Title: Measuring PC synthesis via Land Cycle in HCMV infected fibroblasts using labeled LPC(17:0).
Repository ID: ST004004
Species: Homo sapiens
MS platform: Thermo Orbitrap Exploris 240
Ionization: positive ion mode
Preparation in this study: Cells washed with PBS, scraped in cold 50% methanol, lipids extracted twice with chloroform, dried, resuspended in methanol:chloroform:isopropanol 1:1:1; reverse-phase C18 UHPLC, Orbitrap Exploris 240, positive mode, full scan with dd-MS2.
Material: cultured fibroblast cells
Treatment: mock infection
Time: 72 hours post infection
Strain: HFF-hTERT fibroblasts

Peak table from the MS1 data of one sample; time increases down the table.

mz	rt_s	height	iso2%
288.932	111	5.6e4	-
440.212	111	5.3e4	-
521.097	111	5.2e4	-
544.405	111	5.1e4	-
386.290	111	4.8e4	-
246.055	111	4.7e4	-
760.095	111	4.7e4	-
507.081	111	4.2e4	-
380.997	111	4.1e4	-
720.490	111	4.0e4	-
363.077	111	4.0e4	-
346.974	112	3.4e5	-
319.942	112	7.7e4	-
456.084	112	5.7e4	-
429.118	113	2.3e5	-
227.040	113	1.9e5	-
407.031	113	1.2e5	-
1066.219	113	7.2e4	-
580.103	113	5.3e4	-
426.315	113	5.0e4	-
1070.213	113	4.8e4	-
357.088	113	4.7e4	-
366.981	113	4.1e4	-
233.032	113	1.4e5	-
576.108	113	7.9e4	-
200.008	113	5.6e4	-
302.947	113	5.4e4	-
473.144	113	4.8e4	-
516.142	114	1.2e5	-
243.076	114	8.0e4	-
246.976	114	4.5e4	-
309.131	114	3.0e5	-
274.274	115	3.5e5	-
323.095	115	1.6e5	-
818.360	115	9.8e4	-
658.511	115	9.0e4	-
349.123	115	8.7e4	-
221.117	115	8.3e4	-
247.107	115	8.2e4	-
259.169	115	6.3e4	-
269.174	115	5.2e4	-
234.939	115	5.2e4	-
206.131	115	4.8e4	-
203.004	116	3.1e5	-
361.080	116	2.7e5	-
317.172	116	2.0e5	-
328.145	116	1.9e5	-
277.180	116	1.6e5	-
484.269	116	1.2e5	-
489.225	116	9.9e4	-
299.162	116	7.0e4	-
527.055	116	5.2e4	-
774.430	116	4.7e4	-
443.119	116	4.5e4	-
435.063	116	4.2e4	-
602.550	116	5.7e4	-
295.190	116	4.6e4	-
604.547	116	4.0e4	-
334.955	117	8.0e4	-
718.467	117	6.7e4	-
716.470	117	6.4e4	-
660.509	118	7.8e4	-
327.008	118	6.1e4	-
214.024	118	5.7e4	-
720.464	118	5.2e4	-
482.638	118	5.0e4	-
714.473	118	4.6e4	-
483.272	118	4.5e4	-
776.426	118	4.4e4	-
542.594	118	7.1e4	-
544.591	118	5.2e4	-
267.123	119	1.5e5	-
341.196	119	1.3e5	-
397.259	119	7.7e4	-
285.133	119	7.5e4	-
439.285	119	5.6e4	-
323.185	119	5.6e4	-
662.505	119	4.9e4	-
656.514	119	4.5e4	-
380.000	119	4.2e4	-
419.241	119	2.6e5	-
440.281	119	1.7e5	-
414.285	119	9.7e4	-
451.100	119	9.3e4	-
600.553	119	8.2e4	-
540.597	119	7.2e4	-
598.555	119	4.6e4	-
503.126	119	4.3e4	-
608.135	119	4.1e4	-
445.237	120	9.2e4	-
426.677	120	5.8e4	-
602.448	120	5.1e4	-
425.951	120	4.8e4	-
622.150	120	4.5e4	-
682.117	120	4.2e4	-
287.201	120	4.0e4	-
329.005	121	5.2e4	-
359.205	121	4.1e4	-
486.632	121	4.0e4	-
308.763	121	7.8e4	-
484.635	121	7.2e4	-
368.718	121	6.6e4	-
424.680	121	6.2e4	-
819.363	121	5.6e4	-
223.064	121	5.6e4	-
277.143	121	4.0e4	-
366.721	122	7.2e4	-
331.113	122	7.2e4	-
310.759	122	6.2e4	-
542.398	122	4.9e4	-
652.494	122	4.0e4	-
306.765	123	4.1e4	-
835.240	123	4.3e4	-
541.395	124	1.3e5	-
304.300	124	1.2e5	-
201.006	124	4.1e4	-
375.096	125	3.7e5	-
424.149	125	6.0e4	-
484.357	125	5.7e4	-
415.212	125	5.3e4	-
385.092	126	9.6e4	-
560.427	128	9.0e4	-
225.043	128	4.0e4	-
660.489	129	4.2e4	-
389.112	130	6.5e4	-
544.173	130	4.5e4	-
208.206	131	1.2e5	-
481.104	131	4.4e4	-
530.157	132	8.0e4	-
265.156	132	6.2e4	-
402.118	133	6.6e4	-
278.893	133	8.8e4	-
618.469	133	6.2e4	-
407.074	133	5.7e4	-
272.876	134	5.7e4	-
302.305	134	4.3e4	-
340.864	135	5.7e4	-
617.467	135	2.2e5	-
214.918	136	1.0e5	-
330.835	136	4.0e4	-
594.161	139	1.6e5	-
676.511	140	4.8e4	-
204.889	140	4.1e4	-
599.116	141	4.3e4	-
674.505	142	4.3e5	-
595.164	143	4.6e4	-
367.238	143	2.5e5	-
418.880	143	4.1e4	-
282.905	144	9.3e4	-
272.107	145	5.3e4	-
307.248	145	8.6e4	-
265.180	145	4.6e4	-
577.134	145	4.1e4	-
408.851	146	4.6e4	-
675.509	147	1.7e5	-
232.928	148	5.8e4	-
484.254	151	2.0e5	-
350.893	152	8.3e4	-
403.127	152	6.3e4	-
556.275	152	6.1e4	-
485.258	154	5.5e4	-
732.547	156	2.0e5	11
211.169	156	4.8e4	-
332.331	169	1.1e5	-
558.189	169	4.0e4	-
291.232	169	4.0e4	-
790.589	170	9.9e4	-
200.201	172	1.2e5	-
389.112	172	8.4e4	-
237.185	172	7.1e4	-
357.147	184	4.8e4	-
462.343	186	7.7e4	-
708.490	186	7.4e4	-
752.516	186	5.4e4	-
345.185	186	8.4e4	-
301.141	186	6.4e4	-
361.222	188	4.0e5	-
383.204	188	3.6e5	4
259.154	188	1.3e5	-
664.463	189	8.6e4	-
620.437	193	8.5e4	-
371.163	194	5.0e4	-
399.251	196	3.7e5	4
362.226	196	9.0e4	-
576.411	196	8.7e4	-
532.384	196	6.3e4	-
513.843	223	5.0e4	-
504.353	240	5.9e4	-
425.215	241	1.9e5	-
404.236	243	6.1e4	-
403.233	246	2.1e5	-
494.324	247	1.1e5	-
329.160	247	7.8e4	-
426.218	247	4.3e4	-
302.305	252	6.1e4	-
678.479	254	5.1e4	-
503.296	254	1.2e5	-
524.275	256	2.0e5	-
548.275	256	1.2e5	-
520.340	256	4.3e4	-
385.179	257	6.0e4	-
502.293	258	4.3e5	-
513.371	258	2.0e5	-
544.340	258	9.5e4	-
372.347	258	4.9e4	-
508.340	258	3.6e5	-
526.293	258	2.8e5	-
361.274	258	1.3e5	-
546.257	258	9.9e4	-
385.274	258	9.6e4	-
360.363	258	9.5e4	-
525.278	259	5.8e4	-
570.257	260	5.9e4	-
349.274	260	5.3e4	-
490.293	261	1.9e5	-
510.256	261	6.9e4	-
467.296	261	4.7e4	-
488.275	261	1.2e5	-
554.288	261	6.3e4	-
514.375	261	6.3e4	-
466.293	263	1.9e5	-
512.275	263	1.0e5	-
311.179	263	8.5e4	-
273.091	263	4.8e4	-
325.274	263	7.2e4	-
534.257	263	5.6e4	-
530.288	264	1.0e5	-
552.270	264	4.8e4	-
556.442	264	8.2e4	-
509.343	265	1.2e5	-
316.178	265	1.1e5	-
644.494	265	5.5e4	-
688.520	265	4.5e4	-
639.398	266	4.0e4	-
228.232	266	1.2e5	-
600.468	266	5.9e4	-
595.372	266	4.8e4	-
646.380	267	1.4e5	13
550.291	268	7.9e4	-
528.309	269	1.9e5	-
512.416	269	8.8e4	-
518.288	269	6.4e4	-
572.272	269	4.3e4	-
387.289	269	6.8e4	-
573.359	270	4.1e4	-
529.312	271	6.2e4	-
896.464	271	5.6e4	-
536.335	271	4.0e4	-
648.424	272	8.1e4	-
402.394	272	7.2e4	-
658.510	272	6.8e4	-
454.293	272	4.2e4	-
546.355	274	1.1e5	-
424.363	274	4.9e4	-
363.311	274	4.7e4	-
468.389	274	4.1e4	-
365.194	275	2.8e5	-
269.138	276	1.7e5	-
482.405	276	1.0e5	-
439.382	276	6.4e4	-
702.536	276	5.1e4	-
402.285	276	4.0e4	-
649.427	276	3.9e4	-
524.335	276	6.3e4	-
340.293	276	4.0e4	-
572.437	277	6.8e4	-
366.197	277	6.3e4	-
608.392	277	6.3e4	-
578.437	277	3.9e4	-
501.371	278	8.1e4	-
430.316	278	4.6e4	-
343.212	278	4.2e5	-
438.379	278	2.5e5	-
444.332	278	2.1e5	-
339.289	278	1.8e5	-
377.326	278	9.6e4	-
213.076	278	5.9e4	-
492.309	278	4.7e4	-
571.461	278	4.1e4	-
480.308	279	4.0e5	-
288.922	279	1.5e5	-
358.368	279	1.4e5	-
498.346	279	4.3e4	-
504.309	280	2.5e5	-
527.387	280	2.0e5	-
363.289	280	8.9e4	-
319.284	280	5.1e4	-
242.248	280	5.1e4	-
443.421	280	7.2e4	-
213.037	281	4.7e4	-
547.359	281	4.5e4	-
607.458	281	4.7e4	-
275.258	282	8.5e4	-
341.305	282	5.0e4	-
584.328	282	3.9e4	-
601.335	283	4.8e4	-
414.358	283	9.0e4	-
241.068	284	1.6e5	-
583.324	284	1.3e5	-
623.317	284	7.8e4	-
312.363	284	5.7e4	-
389.305	284	4.6e4	-
645.299	284	4.1e4	-
570.457	285	1.0e5	-
614.484	285	7.6e4	-
652.418	285	4.5e4	-
433.256	285	4.5e4	-
526.431	285	1.1e5	-
411.274	285	4.3e4	-
395.356	285	4.1e4	-
530.324	286	1.4e5	-
367.284	286	4.7e4	-
430.389	286	1.2e5	-
634.408	286	5.9e4	-
620.392	286	5.8e4	-
574.316	286	4.5e4	-
394.353	287	1.6e5	-
303.232	287	1.2e5	-
550.351	287	1.2e5	-
651.335	287	9.2e4	-
269.247	287	8.0e4	-
586.452	287	7.1e4	-
730.473	287	6.8e4	-
636.478	287	5.3e4	-
674.505	287	5.1e4	-
558.473	287	4.5e4	-
369.384	287	4.5e4	-
352.321	287	3.9e4	-
629.353	288	2.6e5	-
622.408	288	7.1e4	-
532.303	288	6.0e4	-
467.262	288	4.2e4	-
662.439	288	2.3e5	-
541.309	288	9.1e4	-
508.304	288	8.5e4	-
646.379	288	7.6e4	-
333.300	288	6.2e4	-
560.371	288	5.3e4	-
520.330	288	5.1e4	-
614.426	288	5.1e4	-
295.190	288	4.0e4	-
562.288	289	1.8e5	-
541.383	289	7.3e4	-
237.221	289	6.2e4	-
552.306	289	5.1e4	-
498.379	289	4.3e4	-
503.107	289	4.3e4	-
624.257	289	3.9e4	-
636.423	290	7.8e4	-
542.426	290	7.6e4	-
251.164	290	4.0e4	-
540.306	290	3.2e5	-
506.324	290	5.6e4	-
622.347	290	4.1e4	-
377.305	291	2.5e5	-
519.327	291	1.9e5	-
400.379	291	1.8e5	-
663.443	291	1.1e5	-
666.434	291	1.1e5	-
667.471	291	9.4e4	-
627.439	291	7.8e4	-
312.290	291	6.4e4	-
630.479	291	6.2e4	-
263.237	291	5.8e4	-
702.400	291	5.5e4	-
595.327	291	4.9e4	-
678.434	292	6.3e4	-
501.398	292	5.3e4	-
600.343	292	5.0e4	-
908.552	292	4.2e4	-
650.439	292	2.9e5	-
355.282	292	1.3e5	-
613.424	292	1.3e5	-
621.321	292	9.8e4	-
835.240	292	6.3e4	-
599.408	292	5.0e4	-
511.359	293	2.0e5	-
355.070	293	1.0e5	-
760.579	293	6.2e4	-
454.374	293	6.2e4	-
277.180	293	6.0e4	-
600.468	293	5.3e4	-
469.312	293	4.1e4	-
280.263	293	1.6e5	-
599.339	293	1.6e5	-
606.359	293	6.0e4	-
473.340	293	5.7e4	-
350.278	293	5.5e4	-
642.343	293	4.7e4	-
667.437	293	4.6e4	-
405.300	293	3.9e4	-
546.319	294	1.3e5	-
497.377	294	1.1e5	-
539.374	294	9.5e4	-
494.324	294	8.2e4	-
536.362	294	8.1e4	-
666.002	294	6.7e4	-
846.651	294	6.4e4	-
668.450	294	6.2e4	-
735.314	294	6.1e4	-
